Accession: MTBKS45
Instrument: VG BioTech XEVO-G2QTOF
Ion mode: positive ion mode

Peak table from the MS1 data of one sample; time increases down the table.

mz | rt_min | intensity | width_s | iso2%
143.960 | 10.59 | 2.8e2 | 1 | -
140.995 | 10.60 | 5.5e2 | 4 | -
112.522 | 10.60 | 4.0e2 | 1 | -
182.985 | 10.61 | 4.3e2 | 4 | -
171.149 | 10.61 | 2.8e2 | 1 | -
141.984 | 10.61 | 4.2e2 | 2 | -
224.992 | 10.62 | 3.4e2 | 2 | -
100.511 | 10.62 | 3.2e2 | 1 | -
154.970 | 10.62 | 5.0e2 | 1 | -
149.987 | 10.62 | 3.3e2 | 3 | -
182.983 | 10.62 | 3.4e2 | 1 | -
141.959 | 10.62 | 3.8e2 | 1 | -
284.914 | 10.62 | 3.2e2 | 2 | -
201.978 | 10.62 | 2.9e2 | 1 | -
153.959 | 10.62 | 2.8e2 | 1 | -
143.958 | 10.63 | 4.6e2 | 1 | -
158.962 | 10.64 | 4.0e2 | 4 | -
149.022 | 10.65 | 3.3e2 | 3 | -
224.991 | 10.65 | 3.3e2 | 1 | -
114.018 | 10.66 | 2.9e2 | 1 | -
131.534 | 10.66 | 4.7e2 | 2 | -
126.971 | 10.66 | 3.1e2 | 3 | -
202.997 | 10.66 | 2.7e2 | 1 | -
178.991 | 10.67 | 4.2e2 | 2 | -
228.234 | 10.67 | 3.0e2 | 1 | -
183.963 | 10.67 | 3.2e2 | 1 | -
156.991 | 10.67 | 2.8e2 | 3 | -
141.983 | 10.68 | 4.3e2 | 2 | -
224.990 | 10.68 | 3.4e2 | 1 | -
149.991 | 10.69 | 3.8e2 | 1 | -
131.538 | 10.69 | 3.1e2 | 1 | -
149.988 | 10.69 | 3.8e2 | 4 | -
149.025 | 10.69 | 3.4e2 | 1 | -
279.093 | 10.69 | 2.8e2 | 2 | -
154.968 | 10.70 | 4.8e2 | 2 | -
110.523 | 10.70 | 3.0e2 | 1 | -
186.957 | 10.70 | 3.5e2 | 1 | -
100.510 | 10.70 | 3.0e2 | 1 | -
224.995 | 10.70 | 3.5e2 | 1 | -
110.519 | 10.71 | 3.0e2 | 2 | -
186.979 | 10.72 | 4.5e2 | 1 | -
140.994 | 10.72 | 2.9e2 | 1 | -
113.016 | 10.73 | 5.7e2 | 1 | -
139.986 | 10.73 | 4.4e2 | 2 | -
279.093 | 10.74 | 2.8e2 | 1 | -
195.996 | 10.74 | 5.4e2 | 2 | -
126.972 | 10.75 | 3.5e2 | 1 | -
182.962 | 10.76 | 6.5e2 | 3 | -
131.534 | 10.76 | 3.5e2 | 3 | -
186.956 | 10.76 | 2.8e2 | 2 | -
182.988 | 10.76 | 4.2e2 | 1 | -
158.962 | 10.76 | 3.8e2 | 2 | -
186.977 | 10.77 | 3.3e2 | 1 | -
110.522 | 10.77 | 2.8e2 | 2 | -
182.983 | 10.77 | 3.6e2 | 2 | -
141.985 | 10.78 | 3.6e2 | 3 | -
111.521 | 10.78 | 6.5e2 | 2 | -
113.017 | 10.80 | 3.7e2 | 4 | -
140.996 | 10.80 | 3.5e2 | 4 | -
182.987 | 10.82 | 3.5e2 | 2 | -
186.983 | 10.82 | 2.9e2 | 2 | -
182.983 | 10.83 | 2.7e2 | 1 | -
182.964 | 10.83 | 3.4e2 | 1 | -
149.027 | 10.84 | 5.2e2 | 1 | -
139.987 | 10.84 | 4.2e2 | 3 | -
170.097 | 10.84 | 2.7e2 | 2 | -
170.097 | 10.85 | 2.7e2 | 2 | -
550.428 | 10.85 | 4.0e2 | 1 | -
368.424 | 10.86 | 5.3e2 | 1 | -
354.288 | 10.86 | 3.0e2 | 1 | -
550.434 | 10.87 | 5.9e2 | 3 | -
354.279 | 10.87 | 3.4e2 | 2 | -
414.428 | 10.87 | 2.7e2 | 1 | -
112.519 | 10.87 | 3.7e2 | 1 | -
655.288 | 10.87 | 3.3e2 | 3 | -
655.274 | 10.88 | 3.4e2 | 1 | -
154.990 | 10.88 | 2.7e2 | 1 | -
171.154 | 10.88 | 3.4e2 | 1 | -
622.473 | 10.88 | 2.8e2 | 1 | -
570.457 | 10.88 | 4.9e2 | 1 | -
338.344 | 10.89 | 4.4e2 | 1 | -
139.988 | 10.89 | 4.3e2 | 3 | -
282.277 | 10.89 | 2.9e2 | 2 | -
182.986 | 10.89 | 2.7e2 | 1 | -
354.289 | 10.89 | 3.8e2 | 1 | -
692.625 | 10.89 | 6.4e2 | 1 | -
174.128 | 10.89 | 4.0e2 | 1 | -
391.286 | 10.89 | 3.9e2 | 1 | -
223.989 | 10.90 | 6.5e2 | 3 | -
377.327 | 10.90 | 3.9e2 | 1 | -
214.090 | 10.90 | 3.1e2 | 2 | -
111.521 | 10.90 | 5.7e2 | 1 | -
526.431 | 10.90 | 3.6e2 | 1 | -
284.911 | 10.90 | 4.6e2 | 2 | -
640.272 | 10.90 | 3.2e2 | 1 | -
640.285 | 10.91 | 6.4e2 | 2 | -
273.099 | 10.91 | 3.9e2 | 1 | -
249.206 | 10.91 | 4.1e2 | 2 | -
404.236 | 10.91 | 3.4e2 | 2 | -
174.131 | 10.91 | 3.8e2 | 1 | -
200.173 | 10.92 | 4.1e2 | 1 | -
273.096 | 10.92 | 2.7e2 | 1 | -
526.435 | 10.92 | 6.3e2 | 1 | -
187.130 | 10.92 | 2.9e2 | 1 | -
608.247 | 10.92 | 3.3e2 | 1 | -
111.521 | 10.92 | 4.0e2 | 2 | -
279.156 | 10.92 | 3.9e2 | 2 | -
279.159 | 10.93 | 4.4e2 | 1 | -
377.319 | 10.93 | 4.1e2 | 2 | -
207.160 | 10.93 | 4.0e2 | 2 | -
269.248 | 10.93 | 2.7e2 | 1 | -
746.571 | 10.93 | 2.7e2 | 1 | -
354.286 | 10.93 | 6.0e2 | 2 | -
643.240 | 10.93 | 3.6e2 | 2 | -
223.207 | 10.93 | 2.9e2 | 1 | -
293.245 | 10.93 | 2.8e2 | 1 | -
526.426 | 10.93 | 6.3e2 | 2 | -
136.022 | 10.93 | 4.5e2 | 4 | -
656.280 | 10.94 | 3.2e2 | 1 | -
184.983 | 10.94 | 2.8e2 | 1 | -
609.259 | 10.94 | 3.5e2 | 1 | -
614.473 | 10.94 | 5.0e2 | 1 | -
546.405 | 10.94 | 4.6e2 | 1 | -
282.282 | 10.94 | 4.5e2 | 1 | -
223.994 | 10.94 | 2.9e2 | 3 | -
391.292 | 10.94 | 6.3e2 | 1 | -
655.277 | 10.94 | 5.4e2 | 2 | -
392.286 | 10.94 | 3.6e2 | 1 | -
199.167 | 10.94 | 3.4e2 | 2 | -
465.379 | 10.94 | 3.1e2 | 1 | -
223.988 | 10.94 | 2.9e2 | 2 | -
626.673 | 10.95 | 5.6e2 | 1 | -
249.209 | 10.95 | 4.6e2 | 1 | -
182.191 | 10.95 | 3.8e2 | 1 | -
336.324 | 10.95 | 3.5e2 | 1 | -
279.162 | 10.95 | 5.4e2 | 1 | -
394.348 | 10.95 | 2.9e2 | 1 | -
621.278 | 10.95 | 3.1e2 | 1 | -
239.236 | 10.95 | 2.9e2 | 1 | -
377.326 | 10.95 | 5.5e2 | 1 | -
688.520 | 10.95 | 4.7e2 | 1 | -
627.651 | 10.95 | 3.3e2 | 1 | -
738.432 | 10.95 | 2.9e2 | 1 | -
336.329 | 10.96 | 4.6e2 | 1 | -
639.271 | 10.96 | 3.3e2 | 3 | -
273.168 | 10.96 | 2.8e2 | 1 | -
606.242 | 10.96 | 4.0e2 | 1 | -
227.202 | 10.96 | 2.7e2 | 1 | -
271.184 | 10.96 | 2.8e2 | 1 | -
333.302 | 10.96 | 4.8e2 | 3 | -
608.265 | 10.96 | 4.3e2 | 1 | -
465.383 | 10.96 | 4.2e2 | 1 | -
377.317 | 10.96 | 2.9e2 | 1 | -
251.183 | 10.96 | 3.5e2 | 2 | -
694.411 | 10.96 | 4.4e2 | 1 | -
179.060 | 10.96 | 3.2e2 | 1 | -
111.116 | 10.96 | 2.7e2 | 1 | -
392.288 | 10.97 | 3.0e2 | 1 | -
251.189 | 10.97 | 3.0e2 | 1 | -
600.468 | 10.97 | 6.5e2 | 1 | -
195.123 | 10.97 | 3.7e2 | 1 | -
133.081 | 10.97 | 3.1e2 | 2 | -
694.406 | 10.98 | 3.6e2 | 2 | -
249.208 | 10.98 | 5.5e2 | 4 | -
271.187 | 10.98 | 4.2e2 | 2 | -
279.161 | 10.98 | 5.9e2 | 1 | -
703.544 | 10.98 | 4.4e2 | 2 | -
207.163 | 10.98 | 3.6e2 | 1 | -
650.377 | 10.98 | 5.5e2 | 1 | -
502.379 | 10.98 | 3.7e2 | 1 | -
175.150 | 10.98 | 2.7e2 | 1 | -
264.248 | 10.98 | 3.6e2 | 1 | -
182.986 | 10.98 | 3.1e2 | 1 | -
599.408 | 10.99 | 6.7e2 | 2 | -
562.323 | 10.99 | 4.8e2 | 2 | -
165.165 | 10.99 | 3.2e2 | 0 | -
155.108 | 10.99 | 4.2e2 | 1 | -
336.323 | 10.99 | 4.6e2 | 1 | -
198.186 | 10.99 | 4.2e2 | 1 | -
184.170 | 10.99 | 3.8e2 | 1 | -
562.331 | 10.99 | 3.7e2 | 1 | -
355.288 | 10.99 | 3.1e2 | 4 | -
600.464 | 10.99 | 6.5e2 | 1 | -
136.020 | 10.99 | 5.2e2 | 1 | -
557.445 | 10.99 | 4.7e2 | 1 | -
435.290 | 10.99 | 3.6e2 | 2 | -
175.132 | 10.99 | 3.4e2 | 1 | -
149.131 | 10.99 | 3.3e2 | 1 | -
403.234 | 10.99 | 2.9e2 | 1 | -
251.185 | 10.99 | 4.5e2 | 2 | -
199.182 | 10.99 | 3.4e2 | 1 | -
149.929 | 10.99 | 3.4e2 | 1 | -
502.372 | 10.99 | 3.0e2 | 1 | -
616.404 | 11.00 | 3.1e2 | 1 | -
172.131 | 11.00 | 3.0e2 | 1 | -
495.387 | 11.00 | 2.9e2 | 1 | -
338.341 | 11.00 | 6.6e2 | 5 | -
435.285 | 11.00 | 6.2e2 | 1 | -
600.418 | 11.00 | 3.6e2 | 1 | -
315.193 | 11.00 | 3.4e2 | 1 | -
518.296 | 11.00 | 2.7e2 | 1 | -
451.360 | 11.00 | 4.5e2 | 1 | -
381.242 | 11.00 | 5.4e2 | 1 | -
219.177 | 11.00 | 4.0e2 | 1 | -
679.433 | 11.00 | 3.1e2 | 3 | -
591.388 | 11.00 | 2.9e2 | 3 | -
279.100 | 11.00 | 4.6e2 | 1 | -
142.099 | 11.00 | 3.1e2 | 1 | -
451.365 | 11.01 | 5.3e2 | 1 | -
439.379 | 11.01 | 3.6e2 | 1 | -
503.339 | 11.01 | 2.7e2 | 2 | -
513.410 | 11.01 | 3.3e2 | 1 | -
103.075 | 11.01 | 3.1e2 | 3 | -
465.378 | 11.01 | 3.7e2 | 1 | -
546.397 | 11.01 | 3.0e2 | 1 | -
445.127 | 11.01 | 5.1e2 | 1 | -
380.344 | 11.01 | 3.4e2 | 1 | -
445.114 | 11.01 | 3.2e2 | 1 | -
133.081 | 11.01 | 2.9e2 | 3 | -
401.268 | 11.01 | 2.9e2 | 1 | -
172.154 | 11.01 | 2.8e2 | 1 | -
146.981 | 11.01 | 6.5e2 | 1 | -
429.322 | 11.01 | 4.4e2 | 1 | -
385.295 | 11.01 | 3.9e2 | 0 | -
659.504 | 11.01 | 3.6e2 | 1 | -
371.098 | 11.01 | 3.6e2 | 1 | -
392.287 | 11.01 | 2.8e2 | 1 | -
452.398 | 11.02 | 4.1e2 | 1 | -
502.374 | 11.02 | 3.3e2 | 1 | -
271.192 | 11.02 | 3.2e2 | 1 | -
473.345 | 11.02 | 3.0e2 | 1 | -
556.445 | 11.02 | 5.5e2 | 1 | -
136.026 | 11.02 | 2.8e2 | 1 | -
341.266 | 11.02 | 2.8e2 | 1 | -
747.564 | 11.02 | 5.4e2 | 1 | -
443.341 | 11.02 | 4.2e2 | 1 | -
136.022 | 11.02 | 3.6e2 | 2 | -
385.289 | 11.02 | 3.3e2 | 1 | -
320.290 | 11.02 | 2.8e2 | 2 | -
196.066 | 11.02 | 6.6e2 | 1 | -
408.364 | 11.02 | 5.1e2 | 1 | -
151.096 | 11.02 | 3.2e2 | 3 | -
380.334 | 11.02 | 4.6e2 | 1 | -
279.158 | 11.02 | 4.3e2 | 1 | -
275.258 | 11.02 | 4.1e2 | 1 | -
195.127 | 11.02 | 2.9e2 | 1 | -
465.373 | 11.03 | 3.1e2 | 1 | -
207.158 | 11.03 | 4.7e2 | 3 | -
439.382 | 11.03 | 3.9e2 | 1 | -
179.059 | 11.03 | 3.2e2 | 1 | -
790.588 | 11.03 | 4.9e2 | 2 | -
556.439 | 11.03 | 3.0e2 | 1 | -
429.315 | 11.03 | 3.0e2 | 1 | -
452.387 | 11.03 | 3.2e2 | 2 | -
510.433 | 11.03 | 2.8e2 | 1 | -
394.351 | 11.03 | 4.6e2 | 2 | -
355.286 | 11.03 | 3.1e2 | 3 | -
158.096 | 11.03 | 2.8e2 | 2 | -
483.419 | 11.03 | 2.7e2 | 1 | -
219.173 | 11.04 | 3.6e2 | 1 | -
103.955 | 11.04 | 2.8e2 | 6 | -
679.441 | 11.04 | 5.0e2 | 2 | -
350.325 | 11.04 | 3.1e2 | 1 | -
236.162 | 11.04 | 2.8e2 | 1 | -
435.287 | 11.04 | 4.5e2 | 1 | -
591.399 | 11.04 | 3.2e2 | 0 | -
142.096 | 11.04 | 3.7e2 | 1 | -
130.158 | 11.04 | 3.5e2 | 6 | -
468.388 | 11.04 | 3.3e2 | 1 | -
547.374 | 11.04 | 2.9e2 | 1 | -
391.282 | 11.04 | 6.5e2 | 3 | -
251.183 | 11.04 | 3.7e2 | 1 | -
510.407 | 11.04 | 2.8e2 | 0 | -
187.128 | 11.05 | 4.2e2 | 1 | -
575.407 | 11.05 | 3.9e2 | 3 | -
617.408 | 11.05 | 5.8e2 | 1 | -
394.358 | 11.05 | 4.4e2 | 2 | -
219.177 | 11.05 | 3.4e2 | 1 | -
618.423 | 11.05 | 2.8e2 | 2 | -
381.242 | 11.05 | 5.9e2 | 2 | -
635.417 | 11.05 | 4.5e2 | 1 | -
452.390 | 11.05 | 4.4e2 | 1 | -
587.406 | 11.05 | 3.3e2 | 1 | -
616.491 | 11.05 | 3.3e2 | 3 | -
661.408 | 11.05 | 5.8e2 | 1 | 23
452.381 | 11.05 | 4.6e2 | 2 | -
619.436 | 11.05 | 3.4e2 | 2 | -
635.432 | 11.05 | 2.9e2 | 1 | -
359.244 | 11.05 | 2.9e2 | 1 | -
136.023 | 11.06 | 3.9e2 | 0 | -
487.367 | 11.06 | 3.4e2 | 1 | -
271.187 | 11.06 | 3.2e2 | 5 | -
597.391 | 11.06 | 3.0e2 | 1 | -
632.414 | 11.06 | 3.6e2 | 1 | -
631.398 | 11.06 | 4.4e2 | 1 | -
661.401 | 11.06 | 4.0e2 | 1 | -
338.336 | 11.06 | 3.3e2 | 1 | -
273.165 | 11.06 | 3.2e2 | 1 | -
636.424 | 11.06 | 2.8e2 | 2 | -
181.120 | 11.06 | 4.8e2 | 1 | -
633.414 | 11.06 | 3.3e2 | 2 | -
315.192 | 11.06 | 3.3e2 | 2 | -
182.194 | 11.06 | 3.0e2 | 2 | -
195.123 | 11.06 | 3.0e2 | 1 | -
592.395 | 11.06 | 3.1e2 | 1 | -
465.376 | 11.07 | 5.5e2 | 1 | -
510.433 | 11.07 | 3.8e2 | 2 | -
466.382 | 11.07 | 3.1e2 | 1 | -
359.238 | 11.07 | 2.8e2 | 1 | -
459.303 | 11.07 | 4.1e2 | 1 | -
262.179 | 11.07 | 2.8e2 | 1 | -
439.394 | 11.07 | 2.8e2 | 1 | -
747.562 | 11.07 | 4.0e2 | 3 | -
205.085 | 11.07 | 3.5e2 | 2 | -
279.156 | 11.07 | 3.0e2 | 1 | -
653.258 | 11.07 | 5.7e2 | 1 | -
334.307 | 11.07 | 3.1e2 | 1 | -
378.325 | 11.07 | 4.3e2 | 1 | -
399.307 | 11.08 | 6.6e2 | 2 | -
249.208 | 11.08 | 4.8e2 | 1 | -
422.355 | 11.08 | 4.2e2 | 2 | -
575.418 | 11.08 | 3.8e2 | 2 | -
199.181 | 11.08 | 3.4e2 | 4 | -
111.018 | 11.08 | 3.2e2 | 1 | -
452.397 | 11.08 | 3.0e2 | 1 | -
422.378 | 11.08 | 5.8e2 | 1 | -
615.407 | 11.08 | 5.2e2 | 1 | -
790.586 | 11.08 | 3.8e2 | 1 | -
415.287 | 11.08 | 3.8e2 | 0 | -
484.410 | 11.08 | 3.5e2 | 2 | -
361.233 | 11.08 | 3.9e2 | 1 | -
747.575 | 11.08 | 3.8e2 | 2 | -
509.409 | 11.08 | 3.2e2 | 1 | -
415.275 | 11.09 | 3.4e2 | 1 | -
142.099 | 11.09 | 4.4e2 | 1 | -
693.181 | 11.09 | 6.3e2 | 2 | -
723.463 | 11.09 | 5.9e2 | 3 | -
710.212 | 11.09 | 5.8e2 | 1 | -
355.285 | 11.09 | 3.8e2 | 2 | -
777.249 | 11.09 | 3.2e2 | 0 | -
635.410 | 11.09 | 6.1e2 | 3 | -
279.160 | 11.09 | 3.5e2 | 1 | -
354.291 | 11.10 | 5.5e2 | 1 | -
355.279 | 11.10 | 4.4e2 | 2 | -
711.210 | 11.10 | 3.2e2 | 1 | -
780.248 | 11.10 | 3.0e2 | 2 | -
439.391 | 11.10 | 2.8e2 | 1 | -
422.359 | 11.10 | 3.4e2 | 2 | -
459.302 | 11.10 | 5.7e2 | 1 | -
391.285 | 11.10 | 4.2e2 | 3 | -
378.326 | 11.10 | 4.1e2 | 1 | -
703.530 | 11.10 | 3.6e2 | 2 | -
207.159 | 11.10 | 3.0e2 | 1 | -
361.237 | 11.10 | 4.8e2 | 1 | -
422.379 | 11.10 | 3.9e2 | 1 | -
130.161 | 11.10 | 3.1e2 | 1 | -
731.133 | 11.11 | 3.3e2 | 2 | -
338.347 | 11.11 | 2.9e2 | 1 | -
394.354 | 11.11 | 6.5e2 | 2 | -
572.470 | 11.11 | 2.7e2 | 1 | -
621.273 | 11.11 | 3.3e2 | 1 | -
251.181 | 11.11 | 2.8e2 | 1 | -
151.097 | 11.12 | 2.7e2 | 4 | -
262.181 | 11.12 | 2.9e2 | 2 | -
415.279 | 11.12 | 4.0e2 | 1 | -
531.386 | 11.12 | 5.3e2 | 4 | -
174.129 | 11.12 | 6.0e2 | 1 | -
249.202 | 11.12 | 3.2e2 | 1 | -
287.159 | 11.12 | 2.7e2 | 1 | -
465.384 | 11.13 | 5.3e2 | 1 | -
615.500 | 11.13 | 2.8e2 | 1 | -
575.416 | 11.13 | 3.8e2 | 2 | -
249.206 | 11.13 | 3.4e2 | 2 | -
338.343 | 11.13 | 3.2e2 | 1 | -
102.091 | 11.13 | 3.0e2 | 1 | -
466.408 | 11.13 | 4.9e2 | 2 | -
271.193 | 11.13 | 3.7e2 | 2 | -
111.020 | 11.13 | 3.1e2 | 1 | -
378.333 | 11.14 | 3.9e2 | 1 | -
375.219 | 11.14 | 3.6e2 | 1 | -
273.167 | 11.14 | 5.2e2 | 2 | -
182.194 | 11.14 | 3.5e2 | 1 | -
422.350 | 11.14 | 3.3e2 | 1 | -
422.383 | 11.14 | 4.9e2 | 2 | -
439.381 | 11.14 | 4.1e2 | 2 | -
504.332 | 11.14 | 3.8e2 | 2 | -
271.184 | 11.14 | 4.0e2 | 1 | -
328.265 | 11.14 | 3.4e2 | 2 | -
394.351 | 11.14 | 5.7e2 | 2 | -
465.376 | 11.14 | 4.4e2 | 1 | -
229.143 | 11.14 | 3.0e2 | 1 | -
746.556 | 11.14 | 2.7e2 | 1 | -
483.402 | 11.15 | 4.6e2 | 1 | -
354.295 | 11.15 | 3.0e2 | 1 | -
548.357 | 11.15 | 3.0e2 | 1 | -
444.337 | 11.15 | 3.8e2 | 4 | -
273.169 | 11.15 | 5.8e2 | 2 | -
614.511 | 11.15 | 2.7e2 | 1 | -
483.416 | 11.15 | 4.7e2 | 1 | -
615.493 | 11.15 | 3.4e2 | 2 | -
